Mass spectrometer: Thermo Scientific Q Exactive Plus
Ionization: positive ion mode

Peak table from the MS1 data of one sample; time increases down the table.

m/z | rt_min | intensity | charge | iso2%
538.8241 | 9.56 | 1.9e6 | 2 | -
530.3109 | 9.56 | 1.1e6 | 2 | -
466.2789 | 9.56 | 8.4e5 | - | -
460.6048 | 9.56 | 7.9e5 | 3 | -
532.3138 | 9.57 | 1.0e6 | 2 | -
587.2859 | 9.58 | 2.0e6 | 1 | -
731.4575 | 9.60 | 3.9e6 | 2 | -
722.9443 | 9.60 | 1.3e6 | 2 | -
714.4310 | 9.60 | 7.5e5 | 2 | -
503.3290 | 9.60 | 6.5e5 | 3 | -
716.4342 | 9.61 | 1.9e6 | 2 | -
707.9210 | 9.61 | 6.6e5 | 2 | -
472.2835 | 9.62 | 3.4e6 | 3 | -
477.9590 | 9.62 | 3.4e6 | 3 | -
466.6080 | 9.62 | 2.2e6 | 3 | -
701.4101 | 9.62 | 6.6e5 | 1 | -
473.6189 | 9.64 | 1.8e6 | 3 | -
480.9553 | 9.64 | 1.2e6 | - | -
475.2805 | 9.64 | 6.5e5 | 3 | -
569.3505 | 9.65 | 4.1e6 | 2 | -
560.8374 | 9.65 | 1.7e6 | 2 | -
552.3238 | 9.65 | 8.9e5 | 2 | -
753.4707 | 9.66 | 3.1e6 | 2 | -
744.9576 | 9.66 | 8.7e5 | 2 | -
554.3272 | 9.68 | 9.4e5 | 2 | -
695.3478 | 9.68 | 8.9e5 | 1 | -
492.6344 | 9.69 | 3.6e6 | 3 | -
486.9589 | 9.69 | 3.5e6 | 3 | -
481.2834 | 9.69 | 2.5e6 | 3 | -
738.4474 | 9.69 | 1.5e6 | 2 | -
682.3275 | 9.69 | 1.1e6 | 1 | 7
538.3367 | 9.69 | 5.9e5 | - | -
488.2942 | 9.70 | 1.6e6 | 3 | -
482.6187 | 9.70 | 6.1e5 | 3 | -
495.6307 | 9.72 | 9.0e5 | - | -
489.9555 | 9.72 | 8.4e5 | 3 | -
343.1914 | 9.73 | 8.5e5 | 2 | -
591.3634 | 9.74 | 3.3e6 | 2 | -
775.4839 | 9.74 | 1.8e6 | 2 | -
582.8503 | 9.74 | 1.4e6 | 2 | -
574.3371 | 9.74 | 8.0e5 | 2 | -
388.1754 | 9.74 | 6.6e5 | - | -
766.9707 | 9.74 | 6.5e5 | 2 | -
501.6341 | 9.77 | 3.2e6 | 3 | -
507.3098 | 9.77 | 3.2e6 | 3 | -
495.9590 | 9.77 | 2.7e6 | 3 | -
760.4605 | 9.77 | 1.0e6 | 2 | -
576.3399 | 9.77 | 8.9e5 | 2 | -
502.9694 | 9.78 | 1.8e6 | 3 | -
510.3061 | 9.78 | 1.1e6 | - | -
497.2938 | 9.78 | 8.1e5 | 3 | -
504.6304 | 9.78 | 7.0e5 | 3 | -
756.4002 | 9.80 | 5.1e6 | 1 | 10
491.6183 | 9.80 | 7.9e5 | 3 | -
739.3738 | 9.80 | 7.8e5 | 1 | -
797.4966 | 9.81 | 2.3e6 | 2 | -
726.3535 | 9.82 | 9.8e5 | 1 | -
782.4735 | 9.82 | 8.6e5 | 2 | -
521.9850 | 9.84 | 3.6e6 | 3 | -
516.3095 | 9.84 | 3.4e6 | 3 | -
613.3765 | 9.84 | 3.1e6 | 2 | -
510.6346 | 9.84 | 2.5e6 | 3 | -
517.6447 | 9.84 | 1.8e6 | 3 | -
604.8631 | 9.84 | 1.2e6 | 2 | -
596.3498 | 9.84 | 6.6e5 | 2 | -
524.9814 | 9.85 | 8.5e5 | - | -
519.3062 | 9.85 | 6.6e5 | 3 | -
598.3531 | 9.86 | 8.3e5 | 2 | -
506.2933 | 9.86 | 7.2e5 | 3 | -
356.6911 | 9.86 | 7.1e5 | 2 | -
511.9692 | 9.86 | 6.4e5 | 3 | -
819.5101 | 9.88 | 1.4e6 | 2 | -
365.2045 | 9.88 | 1.4e6 | 2 | -
480.3317 | 9.88 | 7.3e5 | 1 | -
409.2307 | 9.88 | 6.5e5 | 2 | -
288.2169 | 9.88 | 6.0e5 | - | -
442.3161 | 9.89 | 9.7e5 | 1 | -
530.9848 | 9.90 | 3.3e6 | 3 | -
536.6604 | 9.90 | 3.1e6 | 3 | -
525.3094 | 9.90 | 2.5e6 | 3 | -
804.4865 | 9.90 | 6.4e5 | 2 | -
800.4265 | 9.92 | 4.3e6 | 1 | 13
635.3894 | 9.92 | 2.5e6 | 2 | -
626.8762 | 9.92 | 9.5e5 | 2 | -
539.6567 | 9.92 | 8.7e5 | - | -
429.6047 | 9.92 | 7.9e5 | 3 | -
532.3199 | 9.93 | 1.9e6 | 3 | -
412.7524 | 9.93 | 6.8e5 | - | -
526.6444 | 9.93 | 6.6e5 | 3 | -
520.9687 | 9.93 | 6.5e5 | 3 | -
132.1018 | 9.94 | 2.3e6 | 1 | -
841.5228 | 9.94 | 1.4e6 | 2 | -
309.1783 | 9.94 | 8.7e5 | 1 | -
770.3797 | 9.94 | 8.7e5 | 1 | 11
293.1958 | 9.94 | 7.9e5 | 1 | -
620.3660 | 9.96 | 8.0e5 | 2 | -
551.3357 | 9.97 | 2.8e6 | 3 | -
545.6601 | 9.97 | 2.5e6 | 3 | -
539.9852 | 9.97 | 2.1e6 | 3 | -
826.4993 | 9.97 | 6.3e5 | 2 | -
546.9950 | 9.98 | 1.8e6 | 3 | -
554.3324 | 9.98 | 8.5e5 | - | -
564.6759 | 10.00 | 5.0e6 | 3 | -
387.2174 | 10.00 | 1.9e6 | 2 | -
423.7588 | 10.00 | 1.1e6 | 2 | -
428.0155 | 10.00 | 9.4e5 | 2 | -
424.0098 | 10.00 | 9.4e5 | - | -
378.7042 | 10.00 | 9.0e5 | 2 | -
541.3192 | 10.00 | 7.2e5 | 3 | -
297.2537 | 10.00 | 7.0e5 | - | -
428.2666 | 10.00 | 6.9e5 | - | -
370.1911 | 10.00 | 6.0e5 | 2 | -
444.2802 | 10.01 | 1.7e6 | 3 | -
657.4026 | 10.01 | 1.5e6 | 2 | -
863.5361 | 10.01 | 1.1e6 | 2 | -
648.8896 | 10.01 | 7.3e5 | 2 | -
535.6438 | 10.01 | 5.9e5 | 3 | -
431.2436 | 10.02 | 3.6e6 | 2 | -
844.4529 | 10.02 | 3.3e6 | 1 | 14
422.7303 | 10.02 | 1.9e6 | 2 | -
414.2170 | 10.02 | 1.1e6 | 2 | -
566.0115 | 10.04 | 2.6e6 | 3 | -
560.3360 | 10.04 | 2.5e6 | 3 | -
554.6609 | 10.04 | 2.1e6 | 3 | -
642.3792 | 10.04 | 6.9e5 | 2 | -
561.6707 | 10.05 | 1.8e6 | 3 | -
563.3321 | 10.05 | 6.0e5 | 3 | -
579.3512 | 10.06 | 4.7e6 | 3 | -
434.7655 | 10.06 | 1.6e6 | 2 | -
439.0222 | 10.06 | 1.5e6 | 2 | -
439.2730 | 10.06 | 1.4e6 | - | -
435.0163 | 10.06 | 1.4e6 | - | -
443.2788 | 10.06 | 1.2e6 | 2 | -
546.2726 | 10.06 | 1.2e6 | 1 | -
443.5296 | 10.06 | 1.1e6 | - | -
451.7919 | 10.06 | 1.0e6 | 2 | -
555.9950 | 10.06 | 7.8e5 | 3 | -
452.0428 | 10.06 | 7.5e5 | - | -
814.4059 | 10.06 | 7.0e5 | 1 | 10
885.5492 | 10.06 | 7.0e5 | 2 | -
447.5353 | 10.06 | 6.8e5 | 2 | -
563.2996 | 10.06 | 6.8e5 | 1 | -
470.2283 | 10.06 | 6.4e5 | - | -
679.4156 | 10.08 | 1.2e6 | 2 | -
453.2795 | 10.08 | 6.4e5 | 3 | -
384.2954 | 10.09 | 3.6e6 | 1 | 3
580.6867 | 10.09 | 3.1e6 | 3 | -
575.0112 | 10.09 | 2.8e6 | 3 | -
367.2690 | 10.09 | 2.4e6 | 1 | -
458.9554 | 10.09 | 2.0e6 | 3 | -
576.3457 | 10.09 | 1.8e6 | 3 | -
569.3360 | 10.10 | 2.2e6 | 3 | -
599.7021 | 10.12 | 4.7e6 | 3 | -
594.0266 | 10.12 | 4.2e6 | 3 | -
409.2306 | 10.12 | 2.3e6 | 2 | -
445.7720 | 10.12 | 2.2e6 | 2 | -
450.0287 | 10.12 | 2.0e6 | 2 | -
446.0228 | 10.12 | 1.9e6 | - | -
450.2796 | 10.12 | 1.7e6 | - | -
454.2852 | 10.12 | 1.6e6 | 2 | -
454.5362 | 10.12 | 1.4e6 | - | -
458.5418 | 10.12 | 1.4e6 | 2 | -
458.7926 | 10.12 | 1.2e6 | - | -
400.7173 | 10.12 | 1.1e6 | 2 | -
392.2040 | 10.12 | 7.1e5 | 2 | -
583.6832 | 10.12 | 6.4e5 | - | -
444.7436 | 10.13 | 3.3e6 | 2 | -
462.7985 | 10.13 | 2.6e6 | 2 | -
463.0492 | 10.13 | 2.3e6 | - | -
373.2738 | 10.13 | 2.0e6 | 1 | -
436.2302 | 10.13 | 1.8e6 | 2 | -
888.4791 | 10.13 | 1.5e6 | 1 | 12
564.9949 | 10.13 | 6.2e5 | 3 | -
448.3056 | 10.14 | 9.0e5 | 1 | -
595.3621 | 10.15 | 2.5e6 | 3 | -
589.6866 | 10.15 | 2.5e6 | 3 | -
473.6309 | 10.15 | 2.4e6 | 3 | -
584.0118 | 10.15 | 1.9e6 | 3 | -
701.4289 | 10.15 | 1.0e6 | 2 | -
398.2748 | 10.15 | 7.8e5 | 1 | -
467.9556 | 10.15 | 7.6e5 | - | -
394.2072 | 10.15 | 6.4e5 | 2 | -
620.0529 | 10.17 | 4.2e6 | 3 | -
614.3774 | 10.17 | 3.9e6 | 3 | -
608.7019 | 10.17 | 3.0e6 | 3 | -
461.2859 | 10.17 | 2.5e6 | - | -
461.0351 | 10.17 | 2.5e6 | 2 | -
456.7785 | 10.17 | 2.4e6 | 2 | -
465.2918 | 10.17 | 2.3e6 | 2 | -
469.5483 | 10.17 | 2.3e6 | 2 | -
469.7992 | 10.17 | 2.2e6 | - | -
465.5427 | 10.17 | 2.1e6 | 1 | -
591.0211 | 10.17 | 1.8e6 | 3 | -
506.3067 | 10.17 | 1.6e6 | 1 | -
858.4322 | 10.17 | 6.0e5 | 1 | -
457.0292 | 10.18 | 2.3e6 | 1 | -
474.5572 | 10.18 | 1.3e6 | - | -
929.5754 | 10.18 | 7.7e5 | 2 | -
579.6702 | 10.18 | 6.4e5 | 3 | -
585.3458 | 10.18 | 6.3e5 | 3 | -
